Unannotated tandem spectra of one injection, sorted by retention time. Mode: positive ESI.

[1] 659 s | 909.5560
strong (>30%): 537.226 631.251 632.253 909.557
medium (5-30%): 555.236 556.242 587.262 613.245 614.246 629.219

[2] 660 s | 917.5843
strong (>30%): 579.258 639.282 640.285 885.558 917.583
medium (5-30%): 552.271 565.244 580.263 607.255 886.558

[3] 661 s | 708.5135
strong (>30%): 495.262 551.326 552.330 607.391 608.393 663.453 664.456
medium (5-30%): 439.198 496.265 665.460

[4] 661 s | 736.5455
strong (>30%): 74.066
medium (5-30%): 75.068 315.181 369.343 495.267 663.455 669.551 733.605 734.596 736.536

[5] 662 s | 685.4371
strong (>30%): 685.437

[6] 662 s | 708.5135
strong (>30%): 495.262 551.327 552.330 607.391 608.394 663.454 664.458
medium (5-30%): 439.198 496.265 609.396

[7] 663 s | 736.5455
strong (>30%): 74.066
medium (5-30%): 219.191 315.184 369.344 429.374 605.453 695.505 733.511 733.589 734.576

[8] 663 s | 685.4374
strong (>30%): 685.437
weak (<5%): 682.598

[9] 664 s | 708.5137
strong (>30%): 495.262 496.267 551.327 552.330 607.391 608.393 663.454 664.459
medium (5-30%): 439.198 609.399

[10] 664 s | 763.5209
strong (>30%): 101.044
medium (5-30%): 102.100 707.493 760.543 760.599 761.600
weak (<5%): 275.114 377.222 381.343 761.539

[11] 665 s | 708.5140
strong (>30%): 495.263 551.327 552.329 607.389 608.391 663.456
medium (5-30%): 439.199 496.267 639.500 664.461

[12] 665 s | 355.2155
strong (>30%): 355.214
weak (<5%): 97.074 103.050 211.080 310.338 353.172

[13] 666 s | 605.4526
strong (>30%): 605.454
medium (5-30%): 352.387 602.487 602.553 603.349 603.413 603.484 603.573
weak (<5%): 159.093 197.077

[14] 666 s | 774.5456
strong (>30%): 104.080 731.499 772.576 774.552
medium (5-30%): 120.941 132.078 163.988 463.217 633.522 732.505

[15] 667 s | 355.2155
strong (>30%): 355.215
weak (<5%): 95.022 118.980 310.342 311.337 353.135

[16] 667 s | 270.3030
strong (>30%): 186.204 270.303
medium (5-30%): 226.236 227.242
weak (<5%): 105.041 135.057 184.186 187.205

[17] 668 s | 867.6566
strong (>30%): 867.658
medium (5-30%): 591.260 796.528 797.527
weak (<5%): 592.263 593.263 798.526 864.682 865.627 865.680

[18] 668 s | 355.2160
strong (>30%): 355.214
medium (5-30%): 125.005 159.095 223.086 295.141
weak (<5%): 181.067

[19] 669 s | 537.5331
strong (>30%): 282.267
medium (5-30%): 281.284 283.272 299.294 300.300
weak (<5%): 256.251 264.252 284.273 301.307 537.534

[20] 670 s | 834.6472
strong (>30%): 834.647

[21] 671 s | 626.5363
strong (>30%): 626.535
medium (5-30%): 84.999 99.017 311.211 312.212 623.034 624.523
weak (<5%): 209.173 623.490 624.029

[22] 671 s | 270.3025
strong (>30%): 186.204 270.302
medium (5-30%): 226.239 254.238
weak (<5%): 86.072 102.100 148.064 187.208 227.241 230.129

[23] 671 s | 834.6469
strong (>30%): 834.647

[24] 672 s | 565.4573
strong (>30%): 565.457
medium (5-30%): 307.194 309.209 563.443
weak (<5%): 107.059 149.109 159.097 175.129 282.259 310.303

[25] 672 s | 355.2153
strong (>30%): 355.217
medium (5-30%): 197.107 265.085 295.179 353.170
weak (<5%): 135.095 223.075

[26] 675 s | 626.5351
strong (>30%): 626.536
medium (5-30%): 84.999 99.017 311.209 565.457 566.459 623.038 624.520
weak (<5%): 567.467 624.039

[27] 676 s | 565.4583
strong (>30%): 565.459
medium (5-30%): 264.255
weak (<5%): 107.060 147.094 149.110 252.255 265.260 282.267 309.208 563.445

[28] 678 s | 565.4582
strong (>30%): 565.458
medium (5-30%): 264.255 265.260 282.266
weak (<5%): 135.093 252.253 283.274 284.287 309.208 563.442

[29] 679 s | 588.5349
strong (>30%): 588.533
medium (5-30%): 147.097 161.110 333.231 585.500 586.495
weak (<5%): 123.017 269.213 331.202 543.490

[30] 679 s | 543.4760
strong (>30%): 541.457
medium (5-30%): 105.042 157.081 161.111 171.097 187.130 213.148 269.216 311.284 543.478

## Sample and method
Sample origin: Lobophytum sp.
Acquired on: maXis
Study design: Extracts of soft corals of the genus Lobophytum collected at Sabang Island were profiled by LC-MS/MS for diterpenes (cembranoids) and analysed by molecular networking.
Material: soft coral extract
Dataset: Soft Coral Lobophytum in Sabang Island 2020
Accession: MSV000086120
